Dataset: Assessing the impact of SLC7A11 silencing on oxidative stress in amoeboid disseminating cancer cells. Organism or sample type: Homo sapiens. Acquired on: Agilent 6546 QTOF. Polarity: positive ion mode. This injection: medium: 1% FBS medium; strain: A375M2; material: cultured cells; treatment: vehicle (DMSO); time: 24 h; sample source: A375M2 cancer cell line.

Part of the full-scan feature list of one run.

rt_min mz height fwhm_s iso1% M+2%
2.84 100.963 3.9e4 11 - -
2.86 266.914 1.1e5 8 - -
2.86 110.958 7.2e4 10 - -
2.86 268.912 3.8e4 9 14 13
2.87 182.961 8.3e4 7 - -
2.87 110.008 6.0e4 9 13 15
2.87 108.961 3.9e4 6 - -
2.87 267.915 3.5e4 9 - -
2.92 129.138 3.1e5 4 9 -
2.92 112.111 3.0e5 4 9 -
2.92 203.222 8.1e4 4 12 -
2.94 226.950 4.5e4 4 - -
2.97 286.879 6.4e4 5 - -
2.97 264.897 6.4e4 5 - -
2.97 354.866 3.5e4 5 - -
3.01 186.911 5.0e4 5 - -
3.02 164.929 5.8e4 5 - -
3.19 537.192 1.1e5 4 22 -
3.19 515.210 3.5e4 5 - -
3.21 258.109 7.2e5 8 9 2
3.21 280.090 1.6e5 6 12 2
3.21 221.017 8.5e4 6 9 3
3.21 328.269 5.3e4 6 16 -
3.22 104.106 3.3e5 8 6 -
3.22 184.072 1.9e5 10 7 -
3.22 124.999 1.3e5 9 3 1
3.22 166.062 4.9e4 9 8 -
3.27 214.005 6.1e4 6 7 4
3.29 197.127 7.0e4 10 14 -
3.29 118.085 6.6e4 6 - -
3.31 271.211 3.2e5 12 16 2
3.31 164.929 3.8e4 13 - -
3.31 112.111 3.7e4 13 10 -
3.32 254.185 1.4e5 13 17 2
3.34 137.070 4.9e5 8 10 1
3.36 162.112 4.2e5 7 10 1
3.36 103.038 8.1e4 7 6 2
3.36 102.091 7.1e4 8 7 -
3.41 122.070 2.2e5 7 7 -
3.41 144.047 7.8e4 7 9 5
3.41 332.093 6.3e4 5 12 3
3.41 354.075 3.9e4 7 18 6
3.42 343.232 4.5e4 5 20 -
3.44 118.085 7.6e4 6 6 -
3.47 132.076 8.1e5 6 5 -
3.47 154.058 5.1e4 5 - -
3.47 136.047 4.5e4 5 4 -
3.47 114.065 4.0e4 8 6 -
3.49 328.269 1.6e5 7 24 2
3.49 129.138 5.5e4 7 7 -
3.51 146.117 1.0e5 4 10 -
3.54 369.248 6.7e4 4 18 -
3.54 112.050 6.4e4 5 7 -
3.54 450.016 4.6e4 5 14 -
3.54 346.039 4.3e4 5 14 -
3.56 396.259 4.3e6 5 22 3
3.56 453.316 7.5e5 5 23 4
3.56 197.127 2.9e5 7 12 2
3.56 664.113 2.7e5 5 27 6
3.56 254.185 2.3e5 5 15 2
3.56 686.094 1.3e5 5 26 7
3.56 271.211 1.0e5 5 14 -
3.56 340.269 1.0e5 5 18 3
3.56 136.061 9.9e4 6 - -
3.56 564.047 6.9e4 5 21 6
3.56 586.029 6.9e4 5 22 6
3.56 123.055 6.7e4 5 7 -
3.56 484.274 6.0e4 4 25 -
3.56 155.080 5.4e4 5 9 -
3.56 200.138 5.3e4 5 11 -
3.56 428.034 4.9e4 5 12 -
3.56 183.112 4.8e4 6 12 -
3.56 708.076 4.3e4 5 29 9
3.56 112.111 4.2e4 8 - -
3.56 348.068 3.5e4 5 18 -
3.57 313.222 9.3e4 5 17 -
3.59 465.316 5.9e5 5 25 5
3.59 204.122 3.1e5 5 10 2
3.59 283.211 1.5e5 6 18 2
3.59 209.127 1.2e5 6 13 -
3.59 272.159 7.9e4 6 15 -
3.59 524.189 7.9e4 6 29 9
3.59 144.101 6.8e4 6 9 -
3.59 169.096 5.3e4 6 9 -
3.59 252.169 5.2e4 5 16 -
3.59 145.049 3.8e4 5 9 -
3.61 202.179 1.7e5 5 14 -
3.61 102.091 7.2e4 5 6 -
3.64 152.070 2.3e5 7 12 1
3.64 134.059 1.7e5 7 9 -
3.64 124.075 8.4e4 7 7 -
3.69 300.165 4.0e5 8 16 2
3.69 195.112 6.5e4 7 12 -
3.82 169.096 5.0e4 11 10 -
3.82 385.073 3.9e4 11 13 -
3.82 363.091 3.7e4 10 18 -
3.92 118.920 4.1e4 27 - -
4.12 283.211 1.4e5 4 19 -
4.12 202.179 6.1e4 6 11 -
4.12 396.259 4.3e4 9 21 -
4.14 152.070 3.0e5 5 9 -
4.14 134.059 1.5e5 5 9 -
4.14 154.964 8.3e4 6 5 -
4.14 110.975 7.2e4 6 4 -
4.14 124.075 7.0e4 5 10 -
4.16 363.091 7.2e4 6 14 -
4.16 170.080 4.9e4 5 8 -
4.16 272.159 4.4e4 7 - -
4.16 270.975 4.3e4 5 - -
4.16 209.127 4.2e4 7 - -
4.16 346.990 3.7e4 5 - -
4.16 198.036 3.7e4 5 - -
4.16 158.153 3.6e4 6 17 -
4.17 133.031 1.4e5 5 7 5
4.17 150.057 1.4e5 4 6 -
4.17 169.096 1.1e5 8 11 -
4.17 104.052 9.8e4 5 6 5
4.17 215.015 7.4e4 5 - -
4.17 102.054 6.9e4 10 5 13
4.17 481.041 5.7e4 5 19 -
4.17 341.109 4.4e4 5 13 -
4.19 300.165 1.8e6 7 15 2
4.19 273.050 4.8e5 7 11 5
4.19 195.112 2.3e5 7 13 -
4.19 523.109 9.3e4 5 23 13
4.19 773.170 8.6e4 5 32 20
4.19 241.117 6.4e4 7 10 -
4.19 130.049 5.1e4 5 - -
4.19 567.075 5.0e4 7 25 13
4.19 795.152 4.8e4 5 32 19
4.19 545.092 4.6e4 7 21 19
4.19 130.097 3.9e4 6 - -
4.21 295.032 1.6e5 10 12 6
4.21 152.037 1.4e5 7 5 6
4.21 703.377 1.2e5 5 39 11
4.21 501.129 1.1e5 5 24 12
4.21 539.076 1.0e5 6 20 14
4.21 348.120 7.2e4 20 17 7
4.21 789.137 6.3e4 5 41 18
4.21 561.058 4.3e4 6 25 17
4.21 418.057 3.6e4 5 - -
4.21 213.068 3.5e4 8 10 -
4.22 251.068 7.5e5 6 9 5
4.22 201.086 3.8e5 7 10 2
4.22 453.316 3.1e5 6 27 5
4.22 289.015 1.7e5 10 10 7
4.22 451.147 6.5e4 6 19 7
4.22 254.185 4.5e4 6 15 -
4.22 215.101 4.2e4 7 12 -
4.24 155.081 2.6e6 8 9 1
4.24 126.054 1.3e6 8 7 1
4.24 113.070 3.6e5 7 7 -
4.24 489.094 9.6e4 6 21 9
4.24 129.101 4.1e4 9 17 -
4.26 171.112 1.1e5 9 12 -
4.26 439.111 6.0e4 6 22 -
4.27 239.032 5.0e4 10 11 -
4.27 322.075 4.6e4 7 15 -
4.29 245.049 6.7e4 9 11 -
4.31 344.057 1.4e5 11 15 4
4.49 136.075 2.9e5 21 11 -
4.49 123.043 1.9e5 21 10 -
4.49 119.048 1.0e5 20 11 2
4.49 165.053 5.6e4 21 15 -
4.51 253.078 4.6e4 33 12 3
4.51 275.060 4.2e4 20 18 -
4.52 185.091 3.1e5 31 11 -
4.52 129.138 3.6e4 36 - -
4.54 147.043 4.2e4 20 13 -
4.96 453.316 6.2e4 10 28 6
5.12 236.899 3.6e4 135 - -
5.16 204.122 4.6e4 9 12 -
5.19 118.920 7.1e4 137 - -
5.24 272.159 3.5e4 15 - -
5.26 169.096 1.0e5 88 - -
5.49 158.960 6.3e4 121 - -
5.49 209.100 4.0e4 10 - -
5.71 289.015 6.3e4 17 12 8
5.71 273.050 6.1e4 16 14 8
5.71 251.068 6.1e4 15 14 7
5.72 209.100 4.5e4 15 - -
5.99 113.070 4.8e4 12 8 -
6.01 255.096 4.8e5 74 - -
6.01 155.081 3.9e5 12 8 1
6.01 126.054 3.3e5 39 9 1
6.01 156.065 9.7e4 76 10 -
6.01 201.086 3.5e4 11 16 -
6.02 272.123 3.7e5 73 15 -
6.02 130.049 2.1e5 76 7 -
6.04 209.091 7.2e5 75 11 -
6.06 226.117 1.9e5 75 14 -
6.07 181.096 1.2e5 78 - -
6.09 256.099 6.7e4 76 17 -
6.14 390.880 5.2e4 114 - -
6.22 294.104 8.1e5 81 - -
6.22 396.258 1.4e5 14 24 4
6.52 214.917 1.4e5 136 3 -
6.54 176.970 4.8e4 110 - -
6.61 196.906 1.0e5 137 - -
6.67 396.258 2.1e5 5 28 5
6.69 253.078 3.5e4 10 15 -
6.71 185.091 2.6e5 8 11 1
6.71 231.096 5.0e4 7 11 -
6.72 152.070 1.4e5 5 11 -
6.72 134.059 6.3e4 5 11 -
6.72 170.080 3.9e4 5 12 -
6.74 202.179 6.3e4 7 15 -
6.76 110.070 5.4e4 15 8 -
6.77 281.123 9.1e5 15 14 2
6.77 235.118 5.2e5 15 13 -
6.77 109.063 5.6e4 16 - -
6.81 300.165 5.3e5 5 15 2
6.81 195.111 5.7e4 6 13 -
6.82 169.096 1.8e5 8 10 -
6.82 283.211 1.7e5 5 15 -
6.82 303.104 5.0e4 14 18 -
6.89 344.057 2.0e5 5 15 3
6.89 132.101 1.3e5 14 8 -
6.89 322.075 6.6e4 5 12 -
6.89 535.984 3.8e4 5 15 -
6.91 348.120 4.5e4 16 19 6
6.92 136.075 2.8e5 5 9 -
6.92 123.043 1.7e5 5 7 -
6.92 119.048 8.0e4 5 12 -
6.92 165.054 7.1e4 5 10 -
6.92 182.080 4.9e4 5 - -
6.92 147.043 3.7e4 5 11 -
6.99 294.104 2.1e6 7 14 2
6.99 255.096 9.6e5 6 13 -
6.99 453.316 6.9e5 5 23 4
6.99 130.049 4.0e5 6 6 1
6.99 156.064 1.8e5 6 9 -
6.99 254.185 7.4e4 5 - -
6.99 565.219 6.2e4 5 34 -
6.99 277.078 3.9e4 7 15 -
7.01 209.091 1.3e6 7 11 -
7.01 272.122 7.2e5 6 13 2
7.01 226.117 3.6e5 6 13 2
7.01 486.032 6.4e4 7 15 -
7.01 316.086 6.3e4 7 13 -
7.06 465.316 3.0e5 5 27 4
7.07 281.123 8.0e5 5 13 2
7.07 339.201 4.1e5 7 19 3
7.07 197.127 2.7e5 8 11 -
7.07 136.061 6.0e4 5 - -
7.07 109.063 4.8e4 6 - -
7.07 110.070 4.3e4 6 - -
7.09 235.117 4.4e5 5 13 -
7.09 524.189 1.7e5 5 30 9
7.09 211.106 1.3e5 26 10 -
7.09 303.104 7.0e4 6 14 -
7.09 257.111 5.3e4 28 17 -
7.11 279.093 6.8e4 8 16 4
7.12 353.216 6.6e4 5 18 -
7.14 199.106 1.3e6 22 10 1
7.14 267.093 6.2e5 16 11 2
7.14 100.075 3.0e5 22 6 -
7.14 171.112 1.7e5 22 12 -
7.14 183.111 6.4e4 20 14 -
7.14 459.021 6.3e4 21 14 -
7.14 289.075 6.2e4 10 12 -
7.14 218.137 4.4e4 16 - -
7.16 181.096 6.8e5 20 - -
7.16 245.112 4.2e5 15 13 2
7.19 198.952 5.8e4 28 - -
7.21 327.114 4.5e4 19 14 -
7.22 195.112 3.5e6 18 12 1
7.22 241.117 8.4e5 18 13 2
7.24 255.096 5.1e5 8 - -
7.24 295.088 4.0e5 7 13 -
7.24 299.119 1.3e5 6 16 2
7.24 128.070 5.2e4 23 8 -
7.24 167.080 4.8e4 18 13 -
7.24 583.152 3.9e4 7 26 -
7.26 263.099 2.2e6 19 14 2
7.26 295.137 1.4e5 7 16 -
7.26 503.208 7.0e4 17 - -
7.26 249.133 5.0e4 5 11 -
7.34 182.099 7.0e4 23 9 -
7.34 181.105 4.2e4 18 - -
7.36 218.137 5.6e4 6 12 -
7.37 204.038 1.3e5 10 6 -
7.39 212.036 5.0e4 7 12 -
7.39 202.052 4.7e4 7 9 26
7.41 230.047 2.6e5 7 11 6
7.41 247.073 2.2e5 7 13 5
7.41 201.068 1.5e5 7 13 7
7.41 158.026 9.4e4 7 8 5
7.41 184.041 4.6e4 7 11 -
7.41 113.005 4.0e4 6 6 -
7.42 209.091 1.2e6 7 11 1
7.42 227.101 9.8e5 7 12 2
7.42 295.088 8.2e5 6 13 2
7.42 255.096 6.1e5 7 12 -
7.42 273.106 5.1e5 7 13 2
7.42 126.054 4.0e5 20 - -
7.42 130.049 1.9e5 7 - -
7.42 156.064 1.4e5 7 10 -
7.42 487.016 8.7e4 7 19 5
7.42 110.059 7.4e4 18 - -
7.42 583.152 6.1e4 5 25 8
7.42 143.080 5.7e4 8 11 -
7.42 311.053 5.6e4 8 10 -
7.42 317.070 4.9e4 8 15 -
7.42 330.127 4.3e4 13 16 -
7.44 322.135 5.3e4 5 18 -
7.44 497.164 4.6e4 6 25 -
7.46 257.055 2.1e6 19 10 5
7.47 235.073 2.3e5 13 12 5
7.47 491.121 2.0e5 16 24 12
7.47 110.023 6.2e4 18 7 -
7.49 190.016 1.3e5 18 9 5
7.49 253.114 5.2e4 6 11 -
7.54 396.258 3.7e6 8 24 3
7.54 197.127 6.7e5 8 11 1
7.54 200.138 8.9e4 8 12 -
7.54 155.080 6.9e4 10 8 -
7.54 254.185 5.0e4 9 20 -
7.54 155.117 4.5e4 9 9 -
7.54 124.075 3.7e4 9 9 -
7.57 209.100 4.2e4 9 - -
7.57 227.111 4.1e4 11 - -
7.59 295.124 2.1e5 5 16 3
7.59 200.090 7.1e4 6 11 -
7.59 209.126 5.8e4 12 13 -
7.59 273.143 5.4e4 6 14 -
7.59 227.136 4.3e4 5 11 -
7.61 397.205 1.6e5 11 24 4
7.61 273.028 4.7e4 18 13 -
7.61 419.187 3.5e4 6 29 -
7.64 176.970 3.9e4 38 - -
7.66 408.258 1.2e6 7 24 3
7.66 240.169 8.0e4 7 17 -
7.66 169.096 5.9e4 8 9 -
7.72 302.194 5.9e4 10 18 -
7.72 264.144 3.6e4 9 16 -
7.74 155.080 6.0e4 10 - -
7.76 396.258 3.0e6 10 25 3
7.76 325.185 1.3e5 10 20 3
7.76 183.111 8.2e4 9 11 -
7.76 379.232 7.8e4 10 23 4
7.84 120.080 4.8e6 12 10 -
7.84 195.112 1.8e6 13 12 1
7.84 103.053 1.3e6 12 10 1
7.84 263.098 6.9e5 5 11 2
7.84 241.117 5.2e5 13 13 2
7.84 107.048 2.6e5 12 9 -
7.84 105.044 1.9e5 12 8 -
7.84 166.085 1.4e5 11 12 2
7.84 131.048 8.9e4 11 12 -
7.84 119.072 5.5e4 12 - -
7.84 285.080 5.3e4 6 11 -
7.84 105.069 5.1e4 11 11 -
7.84 102.045 3.8e4 11 - -
7.84 118.064 3.7e4 12 - -
7.84 379.995 3.5e4 10 11 -
7.84 213.122 3.4e4 13 16 -
7.87 485.355 1.3e5 8 33 7
7.89 468.279 9.8e4 5 26 6
7.89 313.221 3.5e4 7 21 -
7.91 578.363 3.1e6 6 33 7
7.91 254.185 1.5e5 6 - -
7.91 579.413 4.0e4 5 - -
7.96 220.116 4.1e5 6 12 2
7.96 202.106 9.9e4 10 12 -
7.96 258.063 8.5e4 9 11 4
7.96 184.095 7.2e4 10 10 -
7.96 434.026 6.7e4 9 14 5
7.96 264.080 6.7e4 8 12 -
7.96 477.172 5.5e4 8 22 5
8.01 346.220 5.4e4 8 21 -
8.03 453.316 1.6e6 5 25 4
8.03 197.127 7.1e4 5 11 -
8.06 242.098 3.5e6 10 11 2
8.06 461.208 3.2e5 5 21 5
8.11 269.055 4.2e4 6 12 -
8.13 887.245 9.7e4 18 45 22
8.13 485.355 5.0e4 8 30 -
8.13 468.278 3.7e4 9 30 -
8.14 302.194 1.3e5 7 17 -
8.16 465.315 3.6e5 6 28 4
8.16 903.211 5.6e4 18 43 -
8.16 477.315 5.4e4 6 26 -
8.18 595.187 5.5e4 14 28 10
8.19 201.068 1.0e6 16 9 5
8.19 158.026 4.2e5 16 9 5
8.19 267.078 1.2e5 16 - -
8.19 128.070 8.8e4 17 - -
8.19 1297.392 6.6e4 10 75 42
8.19 186.057 3.9e4 16 15 -
8.21 433.136 1.1e7 17 22 7
8.21 304.094 2.1e6 16 15 5
8.21 358.104 1.1e6 15 16 6
8.21 865.265 9.6e5 15 37 18
8.21 287.068 4.7e5 16 13 3
8.21 212.036 1.9e5 16 13 2
8.21 370.104 1.6e5 16 19 7
8.21 416.109 1.1e5 16 23 9
8.21 113.005 1.0e5 16 7 5
8.21 126.054 9.4e4 18 - -
